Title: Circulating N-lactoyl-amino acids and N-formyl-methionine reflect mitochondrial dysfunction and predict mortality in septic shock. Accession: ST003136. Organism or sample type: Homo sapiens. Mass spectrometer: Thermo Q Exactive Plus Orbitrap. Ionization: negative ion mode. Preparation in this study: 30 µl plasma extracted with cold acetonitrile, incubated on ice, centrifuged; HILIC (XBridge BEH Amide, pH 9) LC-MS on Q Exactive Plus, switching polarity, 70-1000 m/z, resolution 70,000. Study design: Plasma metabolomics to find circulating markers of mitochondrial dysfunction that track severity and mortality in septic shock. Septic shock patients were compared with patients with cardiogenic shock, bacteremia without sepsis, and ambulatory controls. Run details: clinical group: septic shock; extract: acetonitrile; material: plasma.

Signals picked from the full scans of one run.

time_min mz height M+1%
4.57 367.136 4.8e5 -
4.57 365.120 4.1e5 -
4.57 246.067 4.1e5 -
4.57 307.084 3.5e5 -
4.57 220.063 3.1e5 -
4.57 217.053 3.1e5 -
4.57 272.059 3.0e5 -
4.57 205.049 2.9e5 -
4.57 372.097 2.7e5 -
4.57 121.039 2.6e5 -
4.57 278.039 2.5e5 -
4.57 223.009 2.3e5 -
4.57 150.040 2.1e5 -
4.57 350.126 2.0e5 -
4.57 202.041 1.9e5 -
4.57 382.098 1.3e5 -
4.57 285.094 1.2e5 -
4.57 306.088 1.1e5 -
4.57 216.056 8.9e4 -
4.57 145.014 7.8e4 -
4.57 342.141 7.3e4 -
4.57 173.026 6.8e4 -
4.57 348.111 6.1e4 -
4.59 279.035 9.3e5 -
4.59 82.030 6.2e5 -
4.59 222.098 6.0e5 9
4.59 310.108 6.0e5 29
4.59 374.113 3.7e5 -
4.59 199.805 2.3e5 -
4.59 277.074 1.8e5 -
4.59 235.009 1.4e5 -
4.59 255.088 1.1e5 -
4.59 350.969 8.8e4 -
4.59 451.988 7.0e4 -
4.59 252.035 6.6e4 -
4.59 249.025 5.9e4 -
4.59 530.133 5.0e4 -
4.59 159.030 4.6e4 -
4.60 147.030 9.7e5 6
4.60 100.041 6.8e5 -
4.60 132.997 5.8e5 -
4.60 430.005 5.5e5 20
4.60 197.808 5.1e5 -
4.60 211.002 4.1e5 -
4.60 195.811 3.7e5 -
4.60 127.051 3.6e5 -
4.60 259.013 3.4e5 -
4.60 147.066 3.4e5 -
4.60 434.021 1.8e5 -
4.60 152.007 1.4e5 -
4.60 207.018 1.4e5 -
4.60 157.025 1.1e5 -
4.60 119.078 1.1e5 -
4.60 113.036 9.6e4 -
4.60 316.079 9.4e4 -
4.60 251.004 7.3e4 -
4.60 261.109 7.0e4 -
4.60 109.029 6.4e4 -
4.60 209.015 6.3e4 -
4.60 309.046 5.9e4 -
4.60 265.056 5.7e4 -
4.60 223.098 5.0e4 -
4.62 163.061 8.1e5 6
4.62 412.039 7.7e5 16
4.62 437.034 5.0e5 17
4.62 410.060 4.5e5 18
4.62 316.051 4.1e5 -
4.62 319.021 3.6e5 -
4.62 212.002 3.2e5 -
4.62 416.011 2.9e5 14
4.62 368.049 2.7e5 -
4.62 195.035 2.3e5 -
4.62 124.023 2.3e5 -
4.62 393.045 2.1e5 -
4.62 789.065 2.1e5 28
4.62 168.013 1.8e5 -
4.62 208.006 1.5e5 -
4.62 282.997 1.3e5 -
4.62 197.082 1.3e5 -
4.62 110.007 1.2e5 -
4.62 173.082 1.1e5 -
4.62 123.997 1.1e5 -
4.62 797.141 9.2e4 -
4.62 297.028 8.6e4 -
4.62 318.013 8.3e4 -
4.62 745.075 8.3e4 -
4.62 440.035 7.9e4 -
4.62 179.024 7.9e4 -
4.62 483.151 7.9e4 -
4.62 98.007 7.2e4 -
4.62 113.061 7.2e4 -
4.62 476.032 7.2e4 -
4.62 811.047 6.8e4 -
4.62 240.022 6.6e4 -
4.62 443.146 5.0e4 -
4.62 123.902 5.0e4 -
4.62 306.049 5.0e4 -
4.62 122.990 4.9e4 -
4.62 89.053 4.7e4 -
4.64 543.281 8.1e5 32
4.64 326.125 4.6e5 19
4.64 332.145 2.3e5 -
4.64 163.008 1.4e5 -
4.64 282.067 7.0e4 -
4.66 176.093 8.0e5 7
4.66 202.109 2.5e5 -
4.66 213.113 1.2e5 -
4.66 94.981 1.1e5 -
4.66 201.113 5.7e4 -
4.66 210.077 5.2e4 -
4.66 217.119 5.1e4 -
4.68 245.034 1.9e5 -
4.68 490.072 1.5e5 22
4.68 533.078 1.0e5 -
4.68 599.050 9.5e4 -
4.68 198.114 6.4e4 -
4.68 136.007 4.8e4 -
4.70 577.068 4.4e5 25
4.70 188.093 1.1e5 -
4.70 211.072 9.0e4 -
4.70 102.038 5.9e4 -
4.70 247.031 5.8e4 -
4.72 199.098 2.8e5 -
4.72 204.014 2.7e5 -
4.72 330.040 2.1e5 -
4.72 74.025 1.6e5 -
4.72 283.078 1.3e5 -
4.72 140.072 6.8e4 -
4.72 266.014 6.0e4 -
4.72 369.067 5.9e4 -
4.72 619.199 5.5e4 -
4.72 361.082 5.3e4 -
4.72 189.077 4.6e4 -
4.74 134.895 5.5e5 -
4.74 214.102 3.0e5 -
4.74 226.058 2.2e5 -
4.74 403.122 1.1e5 -
4.74 305.039 8.8e4 -
4.74 106.044 6.8e4 -
4.74 107.050 5.7e4 -
4.76 222.135 9.7e5 12
4.76 100.041 4.9e5 -
4.76 127.051 3.2e5 -
4.76 211.002 2.9e5 -
4.76 620.164 2.6e5 18
4.76 637.136 2.4e5 30
4.76 207.018 2.0e5 -
4.76 166.003 1.7e5 -
4.76 270.967 9.2e4 -
4.76 958.885 9.1e4 -
4.76 376.062 8.5e4 -
4.76 272.063 7.5e4 -
4.76 327.065 7.2e4 -
4.76 389.109 5.8e4 -
4.78 468.171 7.7e5 17
4.78 397.116 5.5e5 15
4.78 111.031 3.6e5 -
4.78 262.070 3.5e5 -
4.78 365.071 3.4e5 -
4.78 122.000 3.1e5 -
4.78 338.060 2.7e5 -
4.78 112.015 2.6e5 -
4.78 331.071 2.0e5 -
4.78 324.073 1.9e5 21
4.78 351.104 1.7e5 -
4.78 140.023 1.7e5 -
4.78 322.065 1.6e5 -
4.78 396.120 1.6e5 -
4.78 238.025 1.6e5 -
4.78 673.192 1.5e5 -
4.78 332.080 1.3e5 -
4.78 383.123 1.2e5 -
4.78 343.187 1.2e5 -
4.78 119.050 7.0e4 -
4.78 267.010 6.8e4 -
4.78 208.062 6.4e4 -
4.78 718.254 5.8e4 -
4.78 335.079 5.6e4 -
4.78 261.055 4.6e4 -
4.80 83.025 9.9e5 -
4.80 360.130 7.2e5 14
4.80 541.266 5.8e5 36
4.80 385.088 3.7e5 22
4.80 592.075 3.2e5 19
4.80 244.094 3.1e5 -
4.80 129.039 3.0e5 -
4.80 410.147 2.5e5 -
4.80 163.040 1.5e5 -
4.80 445.012 1.5e5 -
4.80 403.027 1.4e5 -
4.80 260.072 1.2e5 -
4.80 166.029 1.1e5 -
4.80 393.083 9.6e4 -
4.80 324.094 9.2e4 -
4.80 608.049 5.7e4 -
4.80 202.049 5.1e4 -
4.80 164.935 4.8e4 -
4.82 101.061 9.3e5 -
4.82 239.991 5.5e5 -
4.82 217.083 5.4e5 -
